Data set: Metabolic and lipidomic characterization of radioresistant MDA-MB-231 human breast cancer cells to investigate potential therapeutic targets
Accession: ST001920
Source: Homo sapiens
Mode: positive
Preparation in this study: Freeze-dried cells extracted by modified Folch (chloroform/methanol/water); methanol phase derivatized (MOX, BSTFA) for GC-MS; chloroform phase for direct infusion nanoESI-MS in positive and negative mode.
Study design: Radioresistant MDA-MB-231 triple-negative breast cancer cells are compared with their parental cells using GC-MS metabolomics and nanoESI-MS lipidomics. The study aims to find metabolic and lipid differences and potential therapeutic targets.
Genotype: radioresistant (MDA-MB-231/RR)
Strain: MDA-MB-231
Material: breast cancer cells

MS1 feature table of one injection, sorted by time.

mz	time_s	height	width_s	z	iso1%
745.3	73	2.5e4	3	-	-
718.5	73	2.3e4	8	-	-
822.9	73	2.2e4	7	-	-
1038.9	73	1.9e4	5	1	87
687.5	73	1.8e4	2	-	-
821.4	73	2.6e4	4	1	78
769.5	73	2.2e4	6	-	-
1027.9	73	2.0e4	2	-	-
508.9	73	2.0e4	2	-	-
677.2	73	1.9e4	9	1	70
804.9	73	3.7e4	10	-	-
828.7	73	2.1e4	3	-	-
1056.2	73	1.8e4	3	-	-
784.9	73	3.7e4	16	-	-
522.5	73	2.4e4	4	-	-
832.4	73	2.3e4	1	-	-
641.6	73	2.0e4	4	-	-
734.6	73	3.5e4	9	-	-
507.3	73	3.2e4	1	-	-
594.1	73	3.2e4	10	-	-
624.9	73	2.5e4	9	-	-
480.8	73	1.9e4	4	-	-
775.2	74	3.1e4	3	-	-
485.0	74	1.9e4	7	-	-
985.4	74	3.1e4	7	-	-
624.7	74	2.6e4	2	-	-
585.6	74	2.1e4	1	-	-
612.5	74	2.1e4	6	-	-
731.5	74	1.8e4	6	-	-
612.6	74	1.8e4	4	-	-
733.0	74	2.8e4	1	-	-
1039.6	74	2.1e4	5	-	-
1035.1	74	2.1e4	5	-	-
1073.2	74	2.1e4	2	-	-
825.6	74	2.0e4	10	-	-
831.4	74	2.0e4	3	-	-
1054.7	74	1.9e4	2	1	87
813.7	74	1.9e4	2	-	-
733.5	74	3.5e4	5	-	-
579.2	74	3.1e4	3	-	-
563.9	74	2.3e4	3	-	-
624.1	74	2.0e4	9	-	-
796.9	74	2.9e4	2	-	-
834.0	74	2.1e4	3	-	-
944.1	74	2.0e4	6	-	-
608.8	74	3.4e4	9	-	-
799.0	74	2.5e4	14	-	-
806.3	74	2.4e4	6	-	-
676.3	74	2.4e4	6	-	-
578.2	74	3.5e4	2	-	-
776.4	74	3.1e4	3	-	-
814.7	74	2.8e4	5	-	-
766.5	74	2.3e4	5	-	-
750.5	74	2.3e4	1	-	-
504.6	74	2.2e4	7	-	-
575.9	74	2.1e4	4	-	-
1043.4	74	2.0e4	8	-	-
1070.6	74	1.9e4	5	-	-
784.3	74	2.9e4	2	-	-
592.9	74	2.9e4	6	-	-
806.6	74	2.6e4	4	1	51
814.4	74	2.1e4	5	-	-
813.5	74	2.0e4	5	-	-
823.8	74	1.9e4	7	-	-
730.8	74	1.9e4	3	-	-
813.7	75	1.9e4	8	-	-
790.9	75	1.9e4	2	-	-
763.1	75	1.9e4	1	-	-
611.8	75	2.3e4	3	-	-
1042.2	75	2.1e4	7	-	-
826.7	75	1.9e4	1	-	-
1039.7	75	1.9e4	1	-	-
1015.2	75	2.4e4	3	-	-
704.8	75	2.3e4	1	-	-
584.8	75	2.3e4	1	-	-
796.2	75	2.2e4	15	-	-
535.1	75	2.1e4	3	-	-
752.4	75	2.1e4	7	-	-
792.4	75	2.0e4	1	-	-
876.4	75	1.9e4	5	-	-
920.8	75	1.8e4	0	-	-
607.1	75	2.5e4	3	-	-
830.6	75	2.2e4	12	-	-
783.4	75	2.1e4	5	-	-
746.1	75	2.1e4	2	-	-
685.3	75	2.1e4	1	-	-
1169.4	75	2.0e4	5	-	-
733.8	75	2.6e4	1	-	-
720.0	75	2.4e4	2	-	-
687.0	75	2.3e4	3	-	-
707.6	75	2.0e4	8	-	-
1056.9	75	1.8e4	5	-	-
816.1	75	2.4e4	6	-	-
607.2	75	2.2e4	10	-	-
687.7	75	2.0e4	3	-	-
728.6	75	1.9e4	1	-	-
577.0	75	2.7e4	2	-	-
706.6	75	2.7e4	5	-	-
1007.9	75	2.5e4	1	-	-
850.2	75	2.2e4	3	-	-
585.7	75	2.1e4	2	-	-
774.6	75	3.3e4	3	-	-
578.0	75	2.6e4	6	-	-
704.4	75	2.5e4	13	-	-
1036.2	75	2.5e4	5	-	-
615.1	75	2.4e4	10	-	-
825.0	75	2.3e4	9	-	-
810.6	76	2.6e4	6	-	-
824.9	76	2.3e4	5	-	-
796.8	76	2.2e4	4	-	-
687.3	76	2.1e4	4	-	-
1014.9	76	1.9e4	4	-	-
562.7	76	1.9e4	1	-	-
744.7	76	1.9e4	2	-	-
1070.2	76	1.8e4	3	-	-
754.5	76	1.8e4	6	-	-
895.5	76	3.6e4	8	-	-
797.0	76	2.7e4	11	-	-
719.6	76	2.5e4	6	-	-
1168.1	76	2.0e4	1	-	-
624.2	76	2.0e4	9	-	-
721.5	76	2.9e4	4	1	49
744.2	76	2.6e4	2	1	65
774.2	76	2.4e4	4	-	-
794.1	76	2.2e4	6	-	-
613.3	76	2.0e4	4	-	-
1156.3	76	2.0e4	2	-	-
836.3	76	2.0e4	7	-	-
835.4	76	1.9e4	1	-	-
586.2	76	1.9e4	3	-	-
750.4	76	1.8e4	2	-	-
896.1	76	3.6e4	11	-	-
832.4	76	2.7e4	5	-	-
814.4	76	2.5e4	4	-	-
763.5	76	2.3e4	5	-	-
752.5	76	2.1e4	6	-	-
775.5	76	2.1e4	2	-	-
702.5	76	1.9e4	7	-	-
821.0	76	3.3e4	15	-	-
772.7	76	2.8e4	7	-	-
1168.4	76	2.4e4	4	-	-
670.9	76	2.2e4	5	-	-
537.4	76	2.0e4	5	-	-
639.3	76	2.0e4	1	-	-
821.4	76	1.9e4	1	-	-
812.5	76	1.9e4	6	-	-
585.0	76	3.5e4	4	-	-
768.5	76	3.3e4	7	1	67
625.1	76	2.4e4	4	-	-
609.0	76	3.2e4	4	-	-
817.0	76	3.1e4	4	-	-
808.5	76	2.6e4	5	-	-
810.3	76	2.5e4	4	-	-
703.5	76	2.4e4	7	-	-
748.5	76	2.4e4	2	-	-
735.6	76	2.1e4	8	-	-
830.2	76	1.9e4	2	-	-
627.5	76	1.9e4	3	-	-
1035.7	76	1.9e4	2	-	-
837.8	76	1.8e4	2	-	-
747.4	76	2.3e4	5	-	-
680.0	76	2.0e4	5	-	-
1045.2	76	1.9e4	1	-	-
1038.0	76	1.8e4	2	1	100
897.2	77	3.0e4	2	-	-
593.9	77	2.6e4	5	-	-
586.1	77	2.5e4	4	1	46
782.8	77	2.3e4	1	-	-
805.6	77	2.0e4	1	-	-
522.6	77	1.9e4	7	-	-
733.5	77	3.8e4	1	-	-
797.5	77	3.1e4	8	-	-
686.1	77	2.5e4	5	-	-
718.5	77	2.2e4	5	-	-
830.7	77	2.0e4	13	-	-
730.4	77	2.0e4	9	-	-
734.6	77	3.7e4	9	-	-
576.6	77	3.4e4	3	-	-
986.3	77	2.5e4	6	1	56
822.8	77	2.3e4	20	-	-
607.8	77	2.2e4	3	-	-
704.7	77	2.1e4	7	-	-
640.7	77	1.9e4	13	-	-
533.1	77	1.9e4	7	-	-
1042.6	77	1.9e4	4	-	-
580.9	77	1.9e4	3	-	-
782.4	77	3.7e4	3	-	-
1035.9	77	2.9e4	8	1	91
611.4	77	2.6e4	2	-	-
626.0	77	2.1e4	8	-	-
806.4	77	2.0e4	8	-	-
1088.9	77	1.9e4	1	-	-
750.2	77	1.9e4	9	-	-
758.8	77	3.8e4	1	-	-
790.5	77	3.0e4	15	1	63
719.9	77	2.5e4	2	-	-
792.6	77	2.3e4	4	-	-
676.2	77	2.1e4	6	-	-
686.7	77	2.0e4	2	-	-
768.5	77	3.4e4	9	-	-
795.5	77	2.3e4	12	-	-
617.1	77	2.2e4	2	-	-
1031.5	77	1.9e4	0	-	-
480.6	77	1.9e4	12	-	-
746.5	77	3.5e4	1	1	56
764.2	77	2.3e4	1	1	45
590.7	77	2.1e4	4	-	-
789.6	77	3.4e4	3	1	62
585.1	77	3.3e4	5	-	-
832.7	77	2.6e4	13	-	-
799.5	77	2.3e4	8	-	-
894.9	77	2.2e4	2	-	-
748.3	77	2.2e4	7	-	-
811.5	77	2.1e4	5	-	-
752.4	77	2.0e4	6	1	64
836.0	77	2.0e4	1	1	71
733.5	78	3.2e4	3	-	-
833.8	78	2.3e4	1	-	-
1038.1	78	2.0e4	17	-	-
1038.2	78	1.9e4	6	-	-
1041.6	78	2.5e4	7	-	-
685.6	78	2.4e4	5	-	-
798.0	78	2.4e4	12	-	-
824.7	78	2.3e4	4	-	-
824.3	78	2.2e4	3	-	-
595.9	78	2.2e4	11	-	-
1041.6	78	2.0e4	8	-	-
910.5	78	2.0e4	1	-	-
718.2	78	1.9e4	1	-	-
688.0	78	1.8e4	4	1	61
985.3	78	3.3e4	4	-	-
735.7	78	2.7e4	4	-	-
578.7	78	3.5e4	13	-	-
833.0	78	2.7e4	2	-	-
768.8	78	2.5e4	1	-	-
809.8	78	2.3e4	2	-	-
611.7	78	2.2e4	6	-	-
750.5	78	2.0e4	7	-	-
563.9	78	1.8e4	3	-	-
816.6	78	3.5e4	11	-	-
576.1	78	3.1e4	2	-	-
627.1	78	2.8e4	10	-	-
735.6	78	2.4e4	10	-	-
790.9	78	2.3e4	4	-	-
596.3	78	2.1e4	2	-	-
532.2	78	3.7e4	5	-	-
895.8	78	3.7e4	3	-	-
818.0	78	3.2e4	6	-	-
792.5	78	2.3e4	5	-	-
685.1	78	2.2e4	8	-	-
624.9	78	2.1e4	5	-	-
828.5	78	1.9e4	6	-	-
1044.1	78	1.9e4	2	1	57
593.5	78	1.9e4	2	-	-
770.4	78	1.8e4	5	-	-
805.1	78	3.1e4	10	-	-
606.9	78	2.1e4	3	-	-
597.0	78	1.9e4	6	-	-
1034.5	78	1.9e4	5	-	-
945.3	78	1.9e4	2	-	-
592.4	78	2.5e4	5	-	-
754.5	78	2.2e4	2	-	-
1035.1	78	2.2e4	2	-	-
825.9	78	2.2e4	2	-	-
836.5	78	2.2e4	8	-	-
579.2	78	3.3e4	4	-	-
508.7	78	2.6e4	6	-	-
776.3	78	2.6e4	6	-	-
1035.6	78	2.5e4	1	-	-
703.4	79	3.1e4	3	-	-
784.2	79	2.8e4	2	-	-
504.7	79	2.4e4	3	-	-
816.1	79	2.3e4	5	-	-
508.8	79	2.1e4	2	-	-
1034.7	79	1.9e4	7	-	-
1043.8	79	2.1e4	4	-	-
791.2	79	2.0e4	3	-	-
593.6	79	1.9e4	1	-	-
610.5	79	3.6e4	4	-	-
783.6	79	2.7e4	4	-	-
780.5	79	2.7e4	2	-	-
777.4	79	2.0e4	8	-	-
762.5	79	3.8e4	12	1	42
1014.4	79	3.4e4	6	-	-
798.3	79	2.0e4	1	-	-
776.9	79	2.0e4	2	-	-
748.5	79	3.4e4	2	-	-
577.9	79	3.0e4	6	-	-
579.5	79	2.7e4	1	-	-
687.1	79	2.6e4	9	-	-
684.0	79	2.5e4	7	-	-
808.8	79	2.3e4	4	-	-
705.2	79	2.3e4	8	-	-
687.1	79	2.2e4	7	-	-
612.3	79	2.2e4	6	-	-
564.0	79	2.1e4	5	-	-
814.3	79	2.0e4	3	-	-
522.9	79	2.0e4	2	-	-
565.1	79	1.9e4	3	-	-
784.4	79	3.4e4	6	-	-
790.1	79	3.0e4	3	-	-
985.4	79	2.7e4	8	-	-
593.2	79	2.6e4	2	-	-
775.2	79	2.5e4	7	-	-
747.5	79	2.3e4	4	-	-
775.5	79	2.3e4	2	-	-
985.8	79	2.2e4	2	-	-
533.3	79	2.0e4	1	-	-
639.4	79	2.0e4	2	-	-
1026.3	79	1.9e4	1	-	-
537.2	79	1.8e4	11	-	-
815.4	79	3.5e4	1	-	-
804.9	79	2.9e4	3	-	-
684.9	80	2.5e4	7	-	-
944.1	80	2.1e4	5	-	-
1008.6	80	2.0e4	3	-	-
795.7	80	1.9e4	4	-	-
822.4	80	1.9e4	12	-	-
591.3	80	1.9e4	4	-	-
719.3	80	1.9e4	2	-	-
826.0	80	1.9e4	9	-	-
744.4	80	2.5e4	5	-	-
706.7	80	2.4e4	5	-	-
839.8	80	2.3e4	0	-	-
805.1	80	3.3e4	4	-	-
782.6	80	3.2e4	9	-	-
835.0	80	2.8e4	9	-	-
824.2	80	2.1e4	10	-	-
585.8	80	1.9e4	5	-	-
677.1	80	1.8e4	4	-	-
671.6	80	1.8e4	3	-	-
796.6	80	2.6e4	10	-	-
815.1	80	2.5e4	4	-	-
832.8	80	2.5e4	2	-	-
625.1	80	2.4e4	6	-	-
747.0	80	2.3e4	1	1	66
684.2	80	2.2e4	4	-	-
718.8	80	2.0e4	1	-	-
591.8	80	1.9e4	7	-	-
647.4	80	1.8e4	1	1	56
821.5	80	3.3e4	2	-	-
627.1	80	2.6e4	8	-	-
792.5	80	2.4e4	3	-	-
537.2	80	1.9e4	6	-	-
1007.6	80	2.0e4	7	-	-
1072.6	80	1.9e4	1	-	-
608.5	80	2.9e4	3	-	-
718.4	80	2.8e4	5	-	-
577.2	80	2.5e4	7	-	-
809.4	80	2.2e4	8	-	-
794.3	80	2.0e4	4	1	73
1042.3	80	1.9e4	1	-	-
827.4	80	1.9e4	3	-	-
593.5	80	1.8e4	1	-	-
836.1	80	1.8e4	4	-	-
808.3	81	2.7e4	3	-	-
730.5	81	2.6e4	8	-	-
1055.2	81	2.4e4	1	-	-
1170.4	81	2.2e4	1	-	-
1168.3	81	2.2e4	3	-	-
671.1	81	1.9e4	4	-	-
766.4	81	1.8e4	7	-	-
768.4	81	3.0e4	4	-	-
1035.6	81	2.5e4	6	-	-
895.0	81	2.2e4	2	-	-
795.9	81	2.2e4	6	-	-
777.3	81	1.9e4	2	-	-
733.5	81	3.8e4	6	-	-
789.9	81	3.2e4	8	-	-
811.7	81	2.7e4	5	-	-
799.8	81	2.4e4	6	-	-
721.5	81	2.4e4	3	-	-
813.3	81	2.0e4	18	-	-
850.4	81	1.9e4	6	-	-
816.6	81	2.8e4	10	-	-
719.8	81	2.3e4	7	1	72
607.1	81	2.2e4	8	-	-
783.2	81	2.2e4	10	-	-
814.0	81	2.0e4	4	-	-
613.3	81	2.0e4	3	-	-
585.1	81	3.2e4	6	-	-
585.2	81	3.2e4	5	-	-
733.2	81	2.8e4	4	-	-
796.3	81	2.3e4	11	-	-
810.2	81	2.2e4	3	-	-
792.3	81	1.9e4	7	-	-
608.6	81	2.9e4	3	-	-
774.6	81	2.9e4	5	-	-
834.1	81	2.7e4	9	-	-
612.8	81	2.6e4	12	-	-
684.1	81	2.6e4	2	-	-
625.9	81	2.3e4	5	-	-
831.4	81	2.3e4	12	-	-
1033.7	81	2.0e4	13	-	-
812.3	81	1.8e4	4	-	-
1035.9	81	3.8e4	5	-	-
610.6	81	3.8e4	0	-	-
595.3	81	3.0e4	1	-	-
626.9	81	2.7e4	8	-	-
895.3	81	3.0e4	5	-	-
